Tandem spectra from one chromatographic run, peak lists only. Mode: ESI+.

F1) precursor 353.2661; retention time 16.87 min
[133.017:6;203.033:4;227.088:100;291.194:25;297.123:51;307.161:6;309.200:4;311.178:4;315.205:21;317.204:7;325.162:7;335.208:44;336.263:6]

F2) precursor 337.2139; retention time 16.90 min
[281.148:100;281.174:36;319.204:5]

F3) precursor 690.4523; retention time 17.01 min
[184.048:34;305.249:15;447.373:13;549.523:15;556.343:20;587.410:61;599.369:16;617.340:56;634.480:24;654.397:24;655.363:43;660.486:19;672.293:100;673.407:95]

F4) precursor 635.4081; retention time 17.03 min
[296.171:30;340.203:25;396.279:16;427.311:17;441.327:21;471.321:45;484.345:58;487.301:26;544.386:18;559.335:19;565.373:17;572.403:14;617.455:41;618.439:100]

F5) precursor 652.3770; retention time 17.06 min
[150.992:40;165.054:9;195.022:8;209.077:15;239.003:10;247.180:11;253.072:6;283.074:48;291.218:53;327.074:20;335.225:37;509.232:100;634.694:9;635.384:81]

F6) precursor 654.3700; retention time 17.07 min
[121.064:34;147.079:15;151.014:58;152.018:13;153.011:100;165.090:20;233.152:56;234.156:14;247.204:37;248.207:9;259.167:46;260.171:8;291.230:23;292.233:6]

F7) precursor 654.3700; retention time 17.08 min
[150.954:23;152.953:33;259.127:25;285.046:44;291.188:62;292.205:22;335.216:44;510.218:44;511.225:100;518.336:22;597.349:36;598.354:27;636.382:58;637.348:91]

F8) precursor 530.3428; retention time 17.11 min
[379.265:4;389.283:100;441.344:4;457.249:11;485.362:8;512.523:8;513.316:81]

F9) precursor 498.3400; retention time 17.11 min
[104.107:5;153.090:4;184.072:100;185.075:42;186.076:27;239.126:16;270.278:6;316.174:7;415.313:6;441.214:22;442.217:41;461.949:5]

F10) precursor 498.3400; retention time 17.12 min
[184.031:68;185.025:32;186.018:22;441.227:7;442.219:10;455.304:7;478.311:4;479.345:6;480.348:100;481.319:7]

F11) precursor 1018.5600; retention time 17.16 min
[265.186:5;493.278:40;549.311:49;777.420:100;793.543:7;833.536:72;1001.454:31]

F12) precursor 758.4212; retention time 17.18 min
[183.989:25;493.273:94;529.489:7;573.346:11;740.443:10;741.420:100]

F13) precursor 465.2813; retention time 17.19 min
[237.114:6;353.228:12;391.265:9;409.213:7;419.289:6;437.286:100;447.304:19]

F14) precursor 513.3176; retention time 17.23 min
[457.228:11;467.210:6;475.325:6;477.249:5;495.357:54;496.371:100]

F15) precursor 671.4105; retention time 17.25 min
[237.076:10;293.112:7;323.165:8;379.232:23;453.258:5;559.320:5;615.349:100;633.347:7;635.414:5;653.390:12;654.203:5]

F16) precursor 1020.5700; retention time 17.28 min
[265.207:8;266.243:7;493.297:22;494.283:40;495.328:20;549.376:14;550.422:27;551.347:25;777.473:12;778.448:61;779.438:100;834.615:35;835.499:91;1003.647:38]

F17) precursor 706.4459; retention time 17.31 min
[184.007:19;235.056:5;305.206:7;615.430:8;633.378:10;637.503:5;655.459:6;671.422:20;688.580:15;689.454:100;706.447:7]

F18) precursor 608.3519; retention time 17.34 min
[150.958:20;165.035:9;194.992:5;209.049:9;239.000:5;253.054:7;283.043:27;291.192:27;327.067:7;335.213:11;465.193:100;552.348:5;590.554:4;591.364:43]

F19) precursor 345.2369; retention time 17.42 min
[233.055:14;245.108:100;289.116:19;313.170:21;315.186:14;326.267:4;327.205:46]

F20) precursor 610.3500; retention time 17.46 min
[121.064:23;133.085:5;147.079:7;151.015:23;152.018:6;153.011:100;165.090:25;197.037:6;209.116:8;247.204:21;291.230:28]

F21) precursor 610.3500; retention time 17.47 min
[150.936:9;152.955:21;165.041:11;209.046:10;283.046:9;285.050:28;291.198:29;292.197:8;335.211:13;465.183:13;466.192:34;467.179:100;592.344:22;593.333:48]

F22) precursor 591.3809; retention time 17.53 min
[239.150:19;296.217:52;334.182:16;383.282:18;427.317:51;440.344:100;457.313:16;484.397:11;485.380:27;500.391:17;515.350:49;528.381:26;573.440:19;574.406:44]

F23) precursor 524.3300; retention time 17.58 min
[184.017:100;184.986:17;185.998:5;505.373:36;506.359:34]

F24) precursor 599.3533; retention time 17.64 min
[221.047:16;323.161:5;347.198:5;395.218:11;437.236:35;543.284:100;544.263:6;581.302:8;582.353:4]

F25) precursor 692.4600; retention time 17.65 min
[183.997:66;291.248:4;545.383:7;563.331:21;578.355:8;600.419:6;601.350:40;618.443:19;619.362:100;632.476:6;657.434:28;674.534:19;675.442:80;692.452:8]

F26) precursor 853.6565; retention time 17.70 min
[107.048:9;133.064:9;135.079:100;173.095:13;184.072:17;191.106:5;285.146:10;325.178:8]

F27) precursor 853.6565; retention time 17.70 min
[285.087:5;325.116:4;522.350:100;523.353:5;524.374:8;569.271:40;570.309:5;609.328:34;610.324:4;793.553:22;836.544:13]

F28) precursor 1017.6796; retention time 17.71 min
[104.106:17;184.072:100;478.325:5;496.336:18]

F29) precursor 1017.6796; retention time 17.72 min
[478.336:16;496.338:90;504.336:10;510.354:8;522.345:100;536.353:6;625.458:40;679.419:7]

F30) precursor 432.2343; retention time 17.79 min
[129.063:8;288.235:7;316.333:6;317.333:5;320.859:19;322.890:12;361.243:18;362.280:7;376.274:9;397.287:7;413.296:7;414.234:31;415.184:100;416.020:12]

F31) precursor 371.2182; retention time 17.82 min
[227.077:10;228.066:9;259.103:13;287.100:9;311.136:10;313.184:8;315.125:91;325.177:11;327.176:8;343.194:40;353.228:100;354.338:48;355.058:80;371.216:95]

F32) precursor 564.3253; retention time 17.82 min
[121.064:24;151.015:100;151.056:6;165.090:22;209.115:8;217.970:5;247.205:19;291.231:19;449.841:5;489.880:5;511.993:5]

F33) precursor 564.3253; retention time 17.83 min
[150.948:13;209.067:8;283.081:9;291.196:5;335.230:5;421.163:100;547.327:24]

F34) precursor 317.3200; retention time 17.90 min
[90.081:8;106.086:86;106.847:7;107.982:7;134.145:7;286.177:7;317.323:100]

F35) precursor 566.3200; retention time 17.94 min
[152.974:12;209.068:8;285.064:10;291.202:5;335.247:5;422.225:9;423.159:100;549.321:26]

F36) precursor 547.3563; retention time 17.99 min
[339.212:10;352.225:9;366.282:11;378.215:26;383.232:29;396.289:39;399.243:12;413.259:15;424.301:17;427.257:11;441.326:69;471.316:100;484.306:31;530.361:45]

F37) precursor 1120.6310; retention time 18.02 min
[265.155:4;549.294:5;595.284:7;833.515:27;879.555:37;1102.588:5;1103.602:100]

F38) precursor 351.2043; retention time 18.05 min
[281.080:15;295.145:46;315.204:100;333.225:33;334.265:5;351.207:12]

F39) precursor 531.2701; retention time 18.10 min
[119.052:13;133.010:13;235.123:29;243.065:12;307.076:28;387.202:44;388.221:11;389.307:98;390.303:100;397.179:20;411.174:39;512.320:12;513.356:64;514.367:23]

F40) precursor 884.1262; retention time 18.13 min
[339.989:12;510.095:100;528.051:8;867.011:12]

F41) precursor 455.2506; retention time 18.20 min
[314.253:10;315.208:7;381.214:100;385.298:45;399.223:11;419.305:6;437.290:56;446.870:13]

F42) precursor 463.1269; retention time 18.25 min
[196.935:25;381.217:25;389.183:74;393.210:13;407.176:74;417.271:46;419.270:14;420.284:20;427.269:26;431.370:38;435.293:34;444.300:20;445.274:100;446.220:22]

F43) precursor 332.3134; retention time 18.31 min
[118.089:1;122.039:19;271.301:2;284.292:30;285.251:1;314.308:19;315.292:1;332.317:100]

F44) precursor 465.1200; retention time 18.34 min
[133.097:11;171.092:70;172.107:54;271.145:18;283.112:35;391.138:36;395.244:17;409.224:43;419.367:23;421.290:11;429.406:16;437.304:11;447.320:79;448.347:100]

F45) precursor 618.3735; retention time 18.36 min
[291.200:11;335.216:9;364.224:7;382.262:7;475.281:7;531.280:33;573.494:13;574.360:8;575.417:9;583.324:9;588.482:10;599.773:8;600.431:39;601.407:100]

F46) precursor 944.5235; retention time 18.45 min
[549.374:81;569.305:25;684.565:28;703.459:30;793.498:49;833.506:86;859.396:25;874.558:30;884.627:41;898.438:18;900.478:17;909.411:44;926.562:95;927.544:100]

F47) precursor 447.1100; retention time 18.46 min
[317.206:12;333.237:28;335.174:90;345.237:13;346.241:36;347.177:10;347.218:25;351.203:16;361.023:11;390.229:18;391.236:100;411.260:37;417.294:14;428.318:12]

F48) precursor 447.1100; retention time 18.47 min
[335.168:12;346.222:6;347.217:16;387.177:51;391.232:100;411.262:35;417.289:19;428.322:7;429.296:21;430.452:6;431.105:54]

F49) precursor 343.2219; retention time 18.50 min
[233.078:7;240.254:8;259.190:7;269.203:9;286.265:12;287.125:47;297.130:9;301.276:8;307.262:21;311.159:10;315.181:99;324.328:7;325.229:100;326.800:18]

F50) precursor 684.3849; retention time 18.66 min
[149.044:14;184.072:100;200.237:6;219.112:6;224.819:6;225.041:8;239.047:6;341.014:9;346.654:6;359.025:26;429.085:8;475.359:6;527.611:7;680.309:6]

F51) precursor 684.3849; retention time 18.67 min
[419.220:7;429.065:12;573.313:18;666.579:13;667.363:100]

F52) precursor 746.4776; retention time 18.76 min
[184.005:38;561.322:7;599.333:48;605.549:54;617.303:100;655.394:59;673.295:42;703.431:5;711.449:65;728.305:12;729.471:26]

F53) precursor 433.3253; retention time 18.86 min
[333.226:100;363.219:66;403.305:17;415.298:26]

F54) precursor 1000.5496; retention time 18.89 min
[327.273:5;457.230:8;475.295:16;549.306:100;569.329:10;609.364:4;741.404:53;759.415:56;793.385:19;833.529:41;964.918:5;965.534:25;983.607:4]

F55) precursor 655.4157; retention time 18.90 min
[183.999:9;259.135:17;298.265:9;519.270:4;581.428:10;599.332:39;600.308:4;625.486:4;637.480:100;638.419:10]

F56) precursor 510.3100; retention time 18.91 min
[104.106:23;184.072:100;191.033:6;247.095:13;367.282:6;368.285:5;369.288:28;492.341:6]

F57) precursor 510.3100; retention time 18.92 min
[184.010:29;247.075:12;367.281:24;368.295:21;369.293:100;453.241:4;492.357:66;493.356:12]

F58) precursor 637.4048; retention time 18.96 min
[203.039:9;259.096:100;260.106:4;581.343:17]

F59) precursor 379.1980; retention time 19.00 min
[195.063:6;196.099:5;323.168:100;333.227:4;343.206:39;344.235:5;346.181:16;347.190:27;351.202:17;360.322:5;361.260:35;379.199:82]

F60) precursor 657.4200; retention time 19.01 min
[299.349:5;537.401:6;583.419:5;597.328:14;598.008:7;599.093:8;601.367:16;611.433:10;621.459:6;622.443:6;627.380:13;639.321:100;640.193:47;641.301:7]

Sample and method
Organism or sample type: Homo sapiens
Mass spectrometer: LTQ Orbitrap Velos
Preparation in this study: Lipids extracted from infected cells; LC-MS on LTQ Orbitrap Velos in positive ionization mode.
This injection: method: lipidomics, positive ionization, LTQ Orbitrap Velos; material: cells; treatment: icSARS-CoV infection; dose: MOI 5; strain: 2B4; time: 0 h post-infection
Project: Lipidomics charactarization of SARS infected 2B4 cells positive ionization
